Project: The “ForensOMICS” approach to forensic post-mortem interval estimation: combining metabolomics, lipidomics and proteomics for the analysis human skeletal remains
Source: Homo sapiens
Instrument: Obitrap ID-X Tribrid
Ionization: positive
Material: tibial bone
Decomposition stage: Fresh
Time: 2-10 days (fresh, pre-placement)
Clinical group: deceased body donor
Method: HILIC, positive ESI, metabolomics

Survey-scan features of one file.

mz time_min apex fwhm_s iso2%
879.6096 2.15 1.5e7 3 -
539.0479 2.15 1.2e7 3 -
779.0462 2.15 2.4e6 5 -
358.2944 2.15 1.9e6 3 -
403.3524 2.15 1.7e6 3 -
779.5475 2.15 1.0e6 4 -
336.2522 2.15 9.3e5 3 -
849.5983 2.15 8.1e5 5 -
871.6119 2.15 7.8e5 3 -
741.5139 2.15 7.5e5 3 -
338.2679 2.15 7.5e5 3 -
893.6248 2.15 6.5e5 3 -
380.2767 2.15 6.2e5 3 -
763.5262 2.15 5.4e5 3 -
601.7570 2.15 4.5e5 5 -
785.5397 2.15 4.4e5 2 -
607.0929 2.16 9.2e6 6 -
568.3984 2.16 9.1e6 5 -
843.5806 2.16 7.8e6 4 -
901.6223 2.16 6.5e6 6 -
587.0824 2.16 7.0e5 3 -
572.0660 2.16 5.5e5 4 -
616.4350 2.16 4.0e5 2 -
915.6375 2.16 3.4e5 3 -
548.0485 2.17 3.7e5 4 -
348.2735 2.18 8.2e5 5 -
130.1584 2.18 5.6e5 2 -
326.3769 2.19 5.8e6 3 2
353.2290 2.19 8.7e5 4 -
209.1375 2.19 3.6e5 4 -
621.7681 2.22 8.1e6 5 -
583.0737 2.22 5.8e6 6 -
597.7491 2.22 5.3e6 5 -
923.6350 2.22 5.0e6 5 -
865.5934 2.22 4.8e6 6 -
304.2988 2.22 4.1e6 3 -
887.6064 2.22 3.6e6 5 -
332.3300 2.22 1.3e6 3 -
298.3458 2.22 8.7e5 3 -
636.4436 2.23 6.6e6 6 -
911.1244 2.23 4.9e5 7 -
688.4817 2.23 3.3e5 3 -
242.2834 2.24 3.2e6 3 -
612.7589 2.25 4.0e6 7 -
945.6484 2.25 3.8e6 4 -
637.4463 2.25 1.6e6 6 -
910.6226 2.25 1.4e6 7 -
598.7522 2.25 1.0e6 5 -
637.7809 2.25 5.7e5 6 -
223.1532 2.25 4.0e5 5 -
126.0544 2.26 5.5e5 7 -
256.2990 2.28 3.7e5 4 -
651.1190 2.29 5.0e6 7 -
612.4244 2.29 4.0e6 7 -
627.0999 2.29 3.3e6 7 -
909.6196 2.29 2.9e6 7 -
967.6616 2.29 2.8e6 4 -
932.6362 2.29 1.0e6 5 -
933.1379 2.29 4.9e5 5 -
991.1797 2.29 4.4e5 6 -
732.5076 2.29 3.3e5 2 -
931.6329 2.31 1.8e6 5 -
627.4343 2.31 3.3e6 7 -
665.7944 2.31 3.2e6 6 -
627.7687 2.31 1.6e6 7 -
989.6749 2.31 1.6e6 6 -
641.7754 2.32 2.0e6 6 -
953.6463 2.32 8.7e5 7 -
114.0908 2.33 1.1e6 5 -
680.4699 2.34 2.3e6 6 -
290.2469 2.35 4.0e5 4 -
656.4510 2.36 1.5e6 7 -
695.1452 2.37 1.5e6 7 -
409.3054 2.37 6.6e5 5 -
975.6595 2.37 6.3e5 7 -
672.1293 2.38 3.9e5 5 -
200.2366 2.40 6.7e5 4 -
230.2470 2.41 2.3e6 4 -
685.8013 2.41 1.8e6 3 -
724.4959 2.41 1.7e6 3 -
671.1263 2.41 1.6e6 6 -
709.8205 2.41 1.6e6 5 -
637.4664 2.41 1.4e6 17 -
615.4531 2.41 1.3e6 20 -
739.1713 2.41 9.1e5 4 -
700.4768 2.41 9.0e5 5 -
549.4142 2.41 8.1e5 13 -
214.2522 2.41 8.1e5 3 -
579.4245 2.41 7.2e5 12 -
997.6725 2.41 7.1e5 5 -
527.4011 2.41 7.1e5 17 -
645.9655 2.41 6.3e5 14 -
173.4614 2.41 6.2e5 3 -
476.3053 2.41 4.6e5 16 -
513.3856 2.41 4.2e5 10 -
520.3312 2.41 4.0e5 15 -
594.4434 2.41 4.0e5 5 -
535.9002 2.41 3.5e5 8 -
557.9132 2.41 3.4e5 19 -
383.2900 2.42 9.8e5 4 -
388.2536 2.42 4.5e5 13 -
130.1585 2.43 1.7e6 17 -
715.1523 2.43 6.2e5 5 -
753.8463 2.43 4.6e5 4 -
296.1692 2.50 5.9e5 4 -
126.0544 2.51 4.7e5 17 -
438.3316 2.57 7.1e5 3 -
412.3162 2.59 7.7e5 4 -
429.3312 2.60 5.3e5 3 -
144.9816 2.61 1.0e6 3 -
407.2896 2.61 5.5e5 4 -
458.3578 2.61 4.6e5 3 -
385.3783 2.62 1.0e6 2 -
334.2365 2.62 9.1e5 2 -
328.2319 2.62 7.9e5 4 -
325.2264 2.62 5.5e5 2 -
415.2534 2.62 5.3e5 4 -
372.2588 2.62 5.3e5 3 -
219.1736 2.62 5.1e5 3 -
286.1388 2.62 4.2e5 4 -
416.2847 2.62 3.9e5 4 -
146.9798 2.62 3.7e5 3 -
335.1702 2.62 3.6e5 2 -
133.0854 2.63 9.5e5 2 -
284.2058 2.63 7.6e5 4 -
195.1221 2.65 2.5e7 2 -
239.1481 2.65 1.1e7 3 1
388.2536 2.65 8.9e6 4 -
432.2792 2.65 8.6e6 4 4
476.3053 2.65 7.7e6 4 -
344.2271 2.65 7.0e6 4 2
520.3312 2.65 6.2e6 4 5
283.1742 2.65 4.9e6 4 -
217.1039 2.65 4.4e6 2 -
564.3571 2.65 4.3e6 3 5
608.3834 2.65 3.2e6 3 7
327.2003 2.65 3.0e6 4 -
300.2007 2.65 2.8e6 4 -
652.4096 2.65 2.3e6 3 6
133.0854 2.65 2.1e6 2 -
240.1797 2.65 1.6e6 3 -
696.4355 2.65 1.6e6 4 10
160.1691 2.65 1.4e6 2 -
371.2272 2.65 1.2e6 4 -
177.1115 2.65 1.1e6 3 -
349.1826 2.65 1.1e6 4 -
261.1300 2.65 1.0e6 3 -
393.2091 2.65 9.6e5 4 -
530.1823 2.65 9.4e5 2 52
437.2348 2.65 9.1e5 4 -
305.1561 2.65 8.6e5 4 -
308.2210 2.65 7.7e5 3 -
594.1440 2.65 6.7e5 2 43
481.2607 2.65 5.4e5 4 -
256.1746 2.65 5.3e5 3 -
408.1682 2.65 4.7e5 4 -
139.1351 2.65 4.4e5 4 -
581.1489 2.65 3.9e5 4 61
525.2866 2.65 3.4e5 4 -
740.4617 2.66 7.8e5 4 -
401.2612 2.66 7.1e5 5 -
784.4878 2.66 3.5e5 5 -
130.1586 2.69 5.7e6 4 -
445.2872 2.69 1.0e6 4 -
423.2744 2.69 7.8e5 4 -
245.0695 2.69 5.2e5 3 -
467.3001 2.70 1.4e6 4 -
648.3784 2.70 3.9e5 4 -
560.3260 2.70 3.5e5 4 -
604.3521 2.70 3.4e5 4 -
264.1310 2.70 4.0e5 4 -
692.4043 2.70 3.4e5 4 -
173.0779 2.71 3.2e6 3 -
151.0960 2.71 2.2e6 3 -
511.3258 2.71 1.5e6 3 -
489.3132 2.71 1.4e6 4 -
188.2003 2.71 1.3e6 3 -
126.0545 2.71 7.3e5 11 -
533.3388 2.72 1.5e6 4 -
555.3515 2.72 1.3e6 4 -
173.4608 2.72 3.9e5 3 -
577.3647 2.75 1.3e6 6 -
126.0545 2.75 5.5e5 7 -
599.3779 2.78 1.6e6 5 -
245.0694 2.78 1.4e6 3 6
130.1585 2.78 1.0e6 2 -
665.4171 2.80 3.0e6 5 -
643.4040 2.80 2.7e6 3 -
621.3909 2.80 2.2e6 5 -
250.1793 2.80 7.5e5 3 -
227.1746 2.80 3.8e5 3 -
185.1278 2.80 3.3e5 3 -
687.4299 2.81 2.4e6 5 -
130.1585 2.81 1.5e6 6 -
206.1380 2.82 6.6e5 5 -
464.6326 2.82 6.2e5 5 -
121.0392 2.84 2.6e6 4 -
139.0497 2.84 1.5e6 4 -
709.4429 2.85 2.7e6 4 -
731.4560 2.85 2.4e6 4 -
493.6489 2.85 2.2e6 4 -
753.4689 2.85 1.8e6 5 -
478.9735 2.85 1.5e6 5 -
464.2982 2.85 8.7e5 5 -
508.3240 2.86 1.9e6 5 -
522.9994 2.88 1.7e6 5 -
537.6748 2.89 1.7e6 6 -
775.4821 2.89 1.1e6 6 -
552.3502 2.90 1.4e6 6 -
797.4952 2.90 1.2e6 6 -
126.0545 2.90 5.7e5 9 -
253.0786 2.91 1.2e6 4 -
820.5114 2.91 4.3e5 5 -
231.0967 2.92 1.0e6 4 -
567.0254 2.93 1.7e6 5 -
819.5084 2.93 1.2e6 5 -
863.5344 2.93 9.6e5 4 -
841.5213 2.93 9.4e5 5 -
173.4601 2.93 3.6e5 4 -
130.1585 2.94 2.7e6 5 -
581.7008 2.94 1.3e6 5 -
596.3763 2.94 1.1e6 5 -
124.0388 2.94 8.7e5 3 -
611.0515 2.94 8.2e5 6 -
885.5474 2.94 5.2e5 4 -
907.5606 2.95 3.6e5 4 -
625.7268 2.96 5.2e5 7 -
126.0545 2.99 6.6e5 16 -
267.1306 2.99 3.4e5 4 -
145.0966 3.04 7.8e6 4 -
127.0861 3.04 1.1e6 4 -
103.0861 3.04 8.3e5 3 -
167.0785 3.04 4.3e5 4 -
211.1070 3.10 1.1e6 5 -
325.1860 3.10 3.3e5 4 -
578.3364 3.11 7.2e5 5 7
507.2410 3.11 4.4e5 4 -
622.3624 3.11 3.4e5 6 -
243.1331 3.12 1.0e6 4 -
485.2595 3.12 6.1e5 4 -
534.3105 3.14 1.4e6 5 5
446.2587 3.15 2.1e6 6 4
490.2847 3.15 1.9e6 5 4
159.0759 3.15 1.1e6 3 -
402.2327 3.19 1.8e6 5 4
358.2064 3.23 1.1e6 5 -
128.1429 3.23 4.5e5 4 -
341.1800 3.23 3.8e5 5 -
363.1618 3.24 3.6e5 4 -
236.0998 3.28 2.0e6 5 -
197.0915 3.28 1.1e6 5 -
214.1180 3.28 9.5e5 5 -
169.0966 3.28 6.3e5 5 -
297.1535 3.29 5.0e5 5 -
319.1354 3.30 4.9e5 4 -
314.1800 3.30 4.1e5 5 -
342.2116 3.30 3.5e5 4 -
275.1093 3.35 1.0e6 4 -
298.1851 3.35 5.8e5 5 -
253.1274 3.35 5.2e5 6 -
146.1170 3.35 4.4e5 5 -
343.2949 3.35 4.2e5 5 -
188.1275 3.36 1.3e6 5 -
231.0832 3.40 3.6e5 5 -
139.0497 3.49 2.0e6 5 -
265.1174 3.49 6.8e5 5 -
130.1586 3.55 1.3e6 23 -
734.0181 3.55 4.4e5 10 -
726.5221 3.55 4.0e5 20 -
616.4567 3.55 4.0e5 17 -
904.6913 3.55 3.9e5 2 10
748.5349 3.55 3.7e5 12 -
835.5844 3.55 3.5e5 2 -
116.1065 3.59 2.8e7 4 -
117.1098 3.59 1.9e6 4 -
138.0908 3.59 5.0e5 5 -
174.1231 3.60 3.6e5 4 -
126.0545 3.62 4.8e5 8 -
174.1232 3.75 3.7e6 5 -
130.1586 3.76 1.2e6 7 -
142.1221 3.87 3.4e5 4 -
126.0545 3.91 5.4e5 4 -
130.1586 3.94 1.1e6 12 -
222.0842 3.94 7.2e5 4 -
421.1687 3.94 7.0e5 4 -
399.1868 3.94 4.6e5 5 -
139.0497 3.94 4.0e5 4 -
327.1653 3.95 3.3e5 5 -
159.0759 3.98 5.7e5 5 -
524.3701 4.03 4.5e5 7 -
126.0545 4.04 5.1e5 7 -
102.1022 4.05 7.1e6 4 -
130.0858 4.06 2.4e6 5 -
203.1384 4.07 4.3e5 7 -
704.0078 4.10 8.5e5 5 -
769.5455 4.10 6.6e5 3 -
160.1076 4.11 6.8e7 4 -
101.0593 4.11 9.6e5 3 -
161.1046 4.11 6.7e5 5 -
128.0814 4.11 3.6e5 5 -
270.1441 4.17 3.6e5 5 -
140.0814 4.19 6.0e5 5 -
126.0546 4.22 4.6e5 7 -
196.0688 4.25 3.8e5 9 -
126.0546 4.31 4.8e5 6 -
496.3391 4.33 4.0e5 8 9
459.0847 4.41 1.3e6 3 54
523.0460 4.41 6.0e5 3 67
173.4600 4.41 3.3e5 4 -
126.0545 4.44 4.9e5 6 -
296.0428 4.48 2.2e6 7 47
130.1586 4.48 1.4e6 33 -
418.0583 4.48 1.2e6 7 60
238.0427 4.48 1.1e6 4 43
770.0465 4.48 5.6e5 10 -
237.0348 4.48 4.5e5 7 -
222.0843 4.48 4.4e5 7 -
482.0196 4.48 4.0e5 4 48
660.4829 4.48 3.5e5 30 -
637.4666 4.49 1.3e6 5 -
703.5055 4.49 1.2e6 5 -
681.4926 4.49 1.1e6 31 6
725.5186 4.49 1.0e6 5 -
593.4405 4.49 9.8e5 45 -
748.0332 4.49 8.5e5 5 -
615.9551 4.49 8.0e5 5 -
645.4639 4.49 7.2e5 5 -
667.4773 4.49 6.6e5 10 -
711.5031 4.49 6.4e5 4 -
432.2794 4.49 6.2e5 17 -
623.4507 4.49 6.0e5 32 -
791.5575 4.49 5.7e5 5 -
476.3055 4.49 4.8e5 31 -
535.3988 4.49 4.8e5 8 -
579.9263 4.49 4.5e5 4 -
520.3314 4.49 4.2e5 5 -
734.0180 4.49 3.4e5 12 -
814.0722 4.49 3.4e5 5 -
127.0974 4.69 9.7e5 5 -
130.1586 4.74 1.2e6 15 -
112.0865 4.75 4.2e5 8 -
293.1211 4.76 4.5e5 6 -
136.0612 4.85 3.5e6 6 2
329.1809 4.85 6.4e5 6 -
128.0814 4.87 3.5e6 6 -
158.1534 4.91 5.1e5 5 -
159.0272 5.09 2.9e6 3 -
492.2442 5.10 1.4e6 5 5
126.0545 5.10 4.5e5 7 -
137.0453 5.11 2.2e7 5 -
138.0486 5.11 1.1e6 6 -
295.0653 5.13 5.0e5 5 -
114.0659 5.14 9.3e6 4 -
115.0689 5.17 1.0e6 3 -
114.0658 5.18 2.8e7 2 -
115.0690 5.19 1.4e6 7 -
227.1244 5.19 1.3e6 5 -
114.0658 5.20 3.2e7 3 -
130.1586 5.20 1.3e6 5 -
136.0477 5.20 7.5e5 6 -
623.9529 5.20 4.7e5 5 -
813.5714 5.20 3.8e5 5 -
151.1436 5.25 3.4e5 5 -
130.1586 5.29 1.6e6 5 -
160.1327 5.29 1.5e6 5 -
733.5164 5.29 5.1e5 13 -
756.0307 5.29 3.3e5 12 -
126.0545 5.31 3.7e5 12 -
130.1586 5.38 1.5e6 9 -
104.1065 5.45 9.0e7 6 -
105.1035 5.45 3.4e5 4 -
104.1066 5.52 3.8e7 2 -
130.1585 5.54 9.6e5 5 -
105.1101 5.56 1.6e6 2 -
126.0545 5.57 3.6e5 9 -
130.1586 5.65 1.1e6 14 -
126.0545 5.67 3.6e5 9 -
681.4925 5.77 1.1e6 38 -
593.4405 5.77 1.1e6 27 -
659.4797 5.77 1.1e6 56 -
748.0333 5.77 6.8e5 42 -
689.4899 5.77 5.6e5 36 -
645.9657 5.77 4.9e5 46 -
557.4116 5.77 4.8e5 30 -
623.9525 5.77 4.2e5 38 -
704.5089 5.77 3.7e5 37 -
756.0306 5.77 3.4e5 8 -
130.1586 5.81 1.6e6 15 -
146.0807 5.81 1.0e6 6 -
725.5188 5.81 9.5e5 40 -
549.4144 5.81 7.2e5 43 -
571.9289 5.81 5.6e5 43 -
579.4247 5.81 5.3e5 31 -
535.3987 5.81 4.4e5 36 -
667.9788 5.81 4.1e5 37 -
755.5289 5.81 4.1e5 49 -
601.9396 5.81 3.8e5 33 -
734.0180 5.81 3.3e5 42 -
202.1796 5.82 8.1e5 5 -
659.9813 5.83 7.8e5 38 -
